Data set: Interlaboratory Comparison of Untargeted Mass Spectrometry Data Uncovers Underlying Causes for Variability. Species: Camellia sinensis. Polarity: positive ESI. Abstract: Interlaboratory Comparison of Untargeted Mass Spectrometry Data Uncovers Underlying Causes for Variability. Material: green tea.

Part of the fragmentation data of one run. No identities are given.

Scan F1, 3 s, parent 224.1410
58.063|4 58.071|1 60.081|2 79.055|9 91.056|1 93.070|28 94.072|3 97.961|1 97.969|7 101.950|6 103.056|1 113.963|3 119.051|4 120.054|1 121.066|31 122.070|3 137.964|1 138.973|3 141.960|3 143.959|1 153.913|2 158.972|1 165.055|100 165.913|2 166.060|7 167.913|4 182.911|1 182.963|2 190.936|5

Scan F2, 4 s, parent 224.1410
58.066|1 60.079|1 60.084|2 77.039|1 79.055|9 91.057|1 93.071|30 94.070|3 97.970|9 99.970|2 101.951|7 101.960|1 119.049|5 121.065|31 122.070|3 136.057|1 137.962|1 137.976|1 139.979|2 141.938|3 141.958|6 141.997|1 142.970|1 149.899|1 149.913|1 153.913|4 165.055|100 165.913|4 166.057|10 167.056|1 167.913|4 168.950|2 182.964|3 190.931|2

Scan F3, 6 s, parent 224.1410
56.942|2 58.064|4 60.082|4 77.037|2 79.057|5 91.057|1 93.071|38 94.065|2 94.072|3 97.969|5 101.950|10 119.050|6 121.066|39 136.932|1 137.967|1 138.976|3 139.980|1 141.938|3 141.960|5 142.976|1 145.932|3 149.023|2 165.056|100 165.917|1 166.060|14 167.056|2 167.914|8 206.911|1 207.057|2

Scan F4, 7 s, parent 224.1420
55.951|2 58.063|7 60.082|2 79.056|6 91.050|2 91.059|2 93.071|35 94.074|3 97.966|3 97.974|4 101.951|8 103.055|1 113.962|2 119.051|5 121.066|39 122.068|3 136.929|2 137.964|3 141.936|3 141.954|4 142.977|4 145.931|2 149.900|1 165.056|100 166.060|12 167.062|2 167.915|8 169.907|2 182.965|1 184.959|2 190.934|1 205.913|1

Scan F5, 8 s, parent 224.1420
58.064|5 60.080|3 79.055|11 91.055|3 93.071|35 94.074|3 97.968|8 101.951|8 119.048|6 120.053|2 121.065|31 137.970|3 138.974|1 141.958|5 150.910|1 153.907|3 165.056|100 165.908|2 166.058|8 167.915|3 190.936|4

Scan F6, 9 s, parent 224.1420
58.066|4 60.079|2 77.039|2 79.051|3 79.060|2 91.051|2 93.071|29 94.070|3 95.085|2 97.970|7 100.931|2 101.941|1 101.951|6 102.925|4 113.964|1 119.047|4 121.064|24 122.071|3 138.971|3 141.933|1 141.959|3 142.981|1 149.901|1 149.910|1 165.055|100 165.912|2 166.058|14 167.915|5 168.949|2 182.960|3 183.977|1 190.932|4 205.907|2

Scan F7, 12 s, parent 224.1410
58.066|2 73.945|1 79.055|8 91.054|2 93.071|38 94.075|2 97.970|8 98.970|2 101.951|9 119.049|4 120.057|2 121.066|26 122.069|2 137.963|3 138.960|2 139.982|1 141.933|3 141.951|4 141.964|3 147.039|1 149.907|3 152.908|1 165.055|100 165.905|2 166.058|10 167.060|2 167.916|3 182.957|4 182.969|1 183.923|2 190.930|3 207.035|1

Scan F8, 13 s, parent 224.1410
58.066|2 60.084|2 77.036|2 79.054|5 91.055|3 93.070|28 97.947|1 97.968|14 101.950|12 111.982|1 119.046|3 121.065|26 122.068|3 137.965|2 141.959|6 142.979|2 145.928|1 149.015|1 161.941|2 165.055|100 165.912|2 166.058|10 167.915|1 168.945|2 182.961|3

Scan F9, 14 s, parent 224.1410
58.066|4 77.037|2 79.055|9 91.053|1 93.072|40 94.077|3 97.969|13 98.963|1 100.934|2 101.951|10 119.049|5 120.049|1 121.065|23 122.065|2 122.073|2 136.934|1 137.967|3 138.970|3 141.936|3 141.960|5 142.910|1 145.927|1 149.906|2 165.055|100 166.057|12 167.919|2 168.948|2 169.911|1 190.933|2

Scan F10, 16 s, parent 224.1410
58.065|2 60.081|3 79.056|7 93.070|32 94.069|1 94.077|2 97.942|1 97.971|9 99.966|3 101.950|12 113.969|2 119.052|5 121.067|30 137.966|3 138.969|3 141.959|6 142.944|1 142.978|1 144.921|1 149.908|2 165.056|100 165.913|3 166.059|12 167.913|3 168.952|2 182.964|2 183.954|1

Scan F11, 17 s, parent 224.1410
58.067|3 60.082|2 79.054|10 91.056|3 93.070|35 94.073|2 97.970|12 100.934|2 101.951|12 113.967|2 119.050|6 121.065|35 122.069|2 137.967|3 139.964|1 141.939|1 141.959|6 141.968|1 142.979|2 145.929|3 149.903|2 153.913|1 165.055|100 165.911|3 166.061|10 167.065|1 167.913|5 182.963|2

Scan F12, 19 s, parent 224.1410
58.066|4 60.080|5 79.055|13 91.056|3 93.071|36 94.076|2 97.969|15 99.969|1 100.932|2 101.950|12 119.048|5 121.066|35 122.070|5 141.932|2 141.961|8 142.940|1 142.976|2 143.954|1 145.928|3 149.909|3 165.056|100 165.908|2 166.059|14 166.961|2 167.063|2 167.910|5 167.927|2 169.905|1 176.923|2 182.962|3

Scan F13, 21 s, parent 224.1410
58.066|3 60.081|3 77.033|1 77.042|1 79.055|4 81.072|1 91.053|4 93.071|32 94.074|3 97.969|6 101.951|5 113.961|2 114.951|1 119.051|5 121.033|1 121.065|33 137.966|3 138.971|1 141.935|2 141.957|4 165.055|100 166.059|10 167.915|3 182.958|2 182.970|1 190.933|2

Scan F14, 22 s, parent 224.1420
58.059|3 58.065|4 60.081|2 79.056|5 91.055|2 93.070|42 94.075|3 97.968|5 99.975|2 101.951|3 119.050|5 120.947|2 120.957|3 121.066|27 122.067|4 138.912|3 138.964|3 141.066|2 141.958|2 143.021|2 144.945|2 145.008|2 146.997|10 150.976|2 154.969|2 165.056|100 165.913|2 166.059|10 166.961|7 168.923|2 182.904|9 182.963|11 182.973|3 183.965|3 186.043|2 187.048|2

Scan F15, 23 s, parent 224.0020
58.065|2 60.081|3 79.055|10 91.057|2 93.070|40 94.073|3 96.971|3 97.969|6 101.950|8 119.051|4 120.951|2 121.066|34 122.069|3 122.956|2 134.003|2 138.913|2 138.962|3 138.975|3 140.963|3 141.962|2 142.937|2 147.000|9 148.001|2 154.910|2 156.929|2 158.880|2 163.985|2 165.056|100 166.061|17 166.959|7 172.952|2 181.899|3 182.903|24 182.966|3 184.106|3 184.961|2

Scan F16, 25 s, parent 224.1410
58.065|2 60.080|2 79.024|1 79.056|5 90.974|4 91.054|3 93.070|29 94.074|1 97.971|1 119.051|3 121.065|24 122.068|2 165.016|1 165.056|100 166.059|11 167.061|2 182.900|3

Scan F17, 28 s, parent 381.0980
201.016|87 203.054|21 219.028|100 234.095|18

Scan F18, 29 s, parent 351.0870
62.061|7 81.033|6 111.046|7 128.071|8 130.051|7 130.088|15 146.080|5 148.077|7 172.062|5 174.077|52 176.071|9 191.101|16 192.067|5 194.077|13 201.087|9 203.105|5 208.062|64 209.060|5 212.096|5 219.113|10 226.072|8 237.122|10 238.071|34 245.052|5 253.117|6 255.137|6 256.081|34 269.114|100 270.117|17 274.095|5 281.114|16 299.124|20 317.134|99 318.136|21 335.144|29 336.157|5

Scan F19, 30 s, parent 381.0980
138.057|26 201.019|100 219.029|96 220.032|17 234.100|28 246.177|20 321.995|59

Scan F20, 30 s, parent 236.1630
81.035|8 82.031|4 84.046|4 87.045|5 97.031|11 108.044|4 109.028|41 125.023|11 128.068|6 130.049|5 136.063|5 142.051|9 146.059|7 154.049|23 158.082|8 164.070|45 165.074|8 172.097|4 174.054|6 176.074|4 177.055|21 177.076|4 179.005|5 179.074|15 181.001|4 182.083|5 190.111|4 192.065|100 193.073|11 194.069|4 194.082|15 200.090|6 210.078|7 218.101|8 219.112|4 220.084|5

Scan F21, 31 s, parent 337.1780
81.034|4 97.029|6 111.045|7 112.076|5 114.092|12 130.051|6 153.103|3 158.082|66 159.085|6 164.071|4 172.098|4 175.108|10 176.071|5 185.093|7 187.108|6 192.067|3 194.082|9 208.061|53 209.064|6 209.129|3 212.093|4 221.129|7 226.072|7 237.123|6 238.071|25 239.075|3 253.119|82 254.122|12 255.133|6 256.082|24 257.085|3 265.118|9 283.129|14 301.140|100 302.143|17 319.150|18

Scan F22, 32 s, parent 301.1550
81.034|7 84.043|4 97.029|17 111.045|5 112.077|13 114.092|27 129.102|6 130.051|5 142.050|5 148.076|7 150.949|4 158.082|100 159.085|7 162.055|4 164.073|5 175.110|4 176.073|8 185.092|10 192.067|5 194.083|17 195.081|4 207.113|5 208.061|53 209.067|6 210.075|4 212.092|6 220.060|4 221.129|8 226.073|7 237.122|6 238.072|18 239.139|4 253.118|13 255.135|7 256.082|16 265.118|9

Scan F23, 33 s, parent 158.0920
58.987|7 67.994|5 69.034|6 72.044|20 76.999|12 79.022|7 84.046|13 85.029|42 86.004|18 87.045|4 95.012|3 97.968|3 97.995|56 98.993|4 99.989|6 102.055|5 107.001|100 107.999|15 108.995|6 111.092|22 112.077|16 114.055|3 116.006|64 117.005|8 130.051|16 130.087|57 131.091|6 137.004|4 140.071|6

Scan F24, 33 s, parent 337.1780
97.029|6 111.046|6 112.076|5 114.092|12 130.050|6 153.101|3 158.082|64 159.087|6 164.072|4 175.107|9 176.071|4 185.092|6 187.109|6 192.065|3 194.083|8 207.114|3 208.061|48 209.066|6 209.128|3 212.092|4 221.128|7 226.071|7 237.124|4 238.071|23 239.076|3 253.118|81 254.122|9 255.132|5 256.082|23 257.087|4 265.118|9 273.145|4 283.131|13 301.139|100 302.143|15 319.151|14

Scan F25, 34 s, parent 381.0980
146.976|15 150.954|16 191.036|15 200.991|15 201.017|96 203.015|18 219.026|100 247.037|30 262.965|48 265.057|17 277.035|17 289.051|20 306.956|42

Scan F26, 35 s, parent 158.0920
58.987|5 67.992|5 72.044|5 76.998|15 77.997|1 79.022|6 84.044|3 85.029|15 86.005|16 86.034|1 87.005|2 90.984|2 95.008|1 97.970|1 97.995|47 98.993|5 99.990|5 102.056|1 105.980|3 107.001|100 107.065|1 107.998|15 108.997|7 111.092|7 112.077|5 114.988|5 116.006|59 117.006|7 118.002|2 120.989|1 130.050|7 130.087|23 137.004|5 137.999|2 144.989|3 149.945|2

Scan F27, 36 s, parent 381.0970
145.009|44 150.953|89 164.970|21 176.990|19 191.041|50 191.960|38 199.019|34 201.015|94 203.957|29 208.952|33 218.069|20 218.969|26 219.026|78 219.041|26 220.031|20 220.951|18 222.966|20 226.977|18 233.973|21 247.037|41 252.833|60 252.948|18 260.972|20 262.965|100 262.978|36 265.049|39 270.965|33 278.064|28 288.986|40 298.829|18 304.945|28 305.983|19 306.956|64 306.996|27 307.029|19 322.908|20

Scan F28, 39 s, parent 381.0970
68.997|9 145.010|9 145.055|10 148.956|11 150.951|45 182.035|9 191.039|20 191.953|71 199.025|9 201.018|30 202.019|15 219.024|19 219.044|9 226.984|50 232.956|13 234.145|12 238.984|9 248.946|12 252.952|9 260.979|19 261.022|10 262.968|100 263.029|10 268.980|13 270.972|54 272.063|85 288.981|43 288.999|9 298.835|19 302.959|15 303.007|10 304.934|15 305.951|9 306.956|49 306.992|33 307.009|17

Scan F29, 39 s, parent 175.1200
58.986|4 67.994|5 76.998|9 79.022|8 84.045|13 85.029|2 86.005|10 97.995|39 98.993|5 99.986|2 99.993|3 102.057|1 107.001|100 107.025|2 107.998|11 108.998|2 112.078|2 116.006|72 116.971|2 117.005|8 118.086|1 125.010|1 129.103|12 130.052|7 130.086|3 132.064|1 133.929|1 133.947|1 134.957|12 137.002|24 139.924|1 146.005|7 158.082|41 158.959|4 159.084|4 159.095|1

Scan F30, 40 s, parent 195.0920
61.011|1 72.936|1 79.021|1 94.965|1 96.961|1 97.994|1 98.976|1 105.916|1 106.999|3 110.073|3 113.940|1 113.964|3 114.947|1 115.936|1 116.005|2 118.926|7 132.958|1 133.950|10 134.956|9 135.039|1 135.945|1 136.925|1 138.067|32 139.069|3 152.952|1 154.948|1 154.972|1 155.976|1 156.951|1 178.945|2 179.004|1 179.935|1 195.088|100

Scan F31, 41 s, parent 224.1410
58.065|4 60.080|3 77.039|2 79.054|8 91.053|3 93.070|39 94.074|4 103.054|1 119.050|3 121.065|31 122.069|4 133.948|2 134.953|1 146.998|2 148.956|5 150.951|6 165.055|100 166.058|9 178.947|1 179.936|1

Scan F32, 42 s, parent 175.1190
84.045|32 85.030|2 85.048|2 97.995|3 102.056|2 107.000|5 111.093|1 112.076|1 116.006|4 129.103|22 130.051|18 130.087|4 130.106|2 137.003|1 157.098|1 158.082|100 158.118|3 159.085|9 160.086|1

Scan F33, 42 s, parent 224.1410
58.065|4 60.082|3 79.023|2 79.054|7 84.045|2 84.082|3 91.056|4 93.070|30 94.071|2 96.044|4 97.029|11 98.060|2 114.055|1 119.050|5 121.065|25 122.070|5 130.049|2 130.947|1 133.949|2 135.945|1 138.055|1 146.997|10 148.956|9 148.996|3 150.952|6 164.072|3 165.055|100 165.935|2 166.059|11 178.084|6 178.948|2 179.945|1 180.063|3 182.084|1 183.950|1 213.057|3

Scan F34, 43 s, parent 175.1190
84.045|33 85.029|1 85.049|1 97.995|2 102.056|2 107.001|3 111.093|1 112.076|1 116.006|3 129.103|22 130.051|17 130.087|5 130.107|2 131.055|1 157.097|1 158.082|100 158.117|2 159.085|9 160.086|1

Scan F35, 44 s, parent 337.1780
81.034|4 97.029|6 111.045|7 112.077|5 114.092|13 130.051|5 153.103|4 158.082|69 159.085|6 164.071|5 172.098|3 175.108|10 176.071|5 185.093|7 187.108|5 194.082|9 208.061|55 209.064|7 209.128|3 212.092|4 221.128|8 226.072|7 237.125|6 238.072|25 239.074|4 239.139|4 253.119|86 254.122|14 255.132|6 256.082|26 257.086|4 265.119|9 283.129|14 301.140|100 302.143|17 319.150|18

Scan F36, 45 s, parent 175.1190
58.986|1 67.994|1 77.000|2 79.021|2 84.045|34 85.030|1 85.048|1 86.004|4 97.995|17 98.992|2 102.056|2 107.001|27 107.999|3 108.996|2 112.076|1 116.006|21 117.003|2 129.103|24 130.051|18 130.087|4 130.104|1 131.054|2 134.957|4 134.981|1 137.003|9 146.007|1 158.082|100 159.085|11

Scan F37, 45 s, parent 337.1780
81.035|4 97.029|5 111.045|7 112.075|5 114.092|11 130.050|6 153.102|4 158.082|62 159.085|5 172.097|4 175.109|11 176.071|4 179.964|5 185.092|4 187.109|4 192.066|4 194.081|9 207.113|3 208.060|55 209.065|6 209.128|4 221.130|8 226.071|7 237.122|6 238.072|25 239.138|3 253.118|84 254.122|16 255.131|7 256.082|26 257.084|4 265.118|9 283.129|13 301.139|100 302.141|16 319.149|18

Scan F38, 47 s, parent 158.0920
58.986|2 67.993|5 76.999|12 79.022|9 84.046|1 85.029|8 86.005|19 87.006|1 88.005|1 90.984|3 96.962|2 97.971|4 97.995|55 98.993|4 99.991|5 100.991|1 107.001|100 107.998|13 108.995|7 111.092|3 112.077|2 114.990|3 115.985|2 116.006|62 117.004|6 117.936|2 123.992|2 124.008|1 130.050|1 130.066|3 130.086|8 131.089|1 137.004|5 140.072|1 144.986|4 150.953|1

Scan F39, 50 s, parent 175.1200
67.995|3 76.999|16 79.021|3 84.044|14 85.028|2 86.005|14 87.044|2 90.983|3 95.009|3 96.963|4 97.996|48 98.959|3 98.976|2 98.994|4 99.985|4 99.992|3 102.056|2 107.001|100 107.997|8 108.998|4 112.077|2 116.006|69 117.007|4 118.005|2 128.950|4 129.101|10 130.050|7 130.085|5 134.957|15 136.955|2 137.003|28 137.999|4 146.007|5 158.081|59 158.962|5 159.088|6

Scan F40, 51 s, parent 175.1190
67.994|3 76.997|22 79.020|5 79.027|3 84.045|17 86.005|16 95.015|3 97.995|57 98.992|3 104.873|2 107.000|100 107.996|13 116.007|81 116.962|2 116.971|6 117.006|8 117.938|2 118.005|2 118.085|3 129.104|11 129.993|3 130.051|10 130.087|6 131.052|2 133.948|2 134.957|35 134.981|2 135.954|3 137.004|24 138.000|3 146.011|5 147.046|5 151.036|2 158.083|48 158.960|9 159.085|4
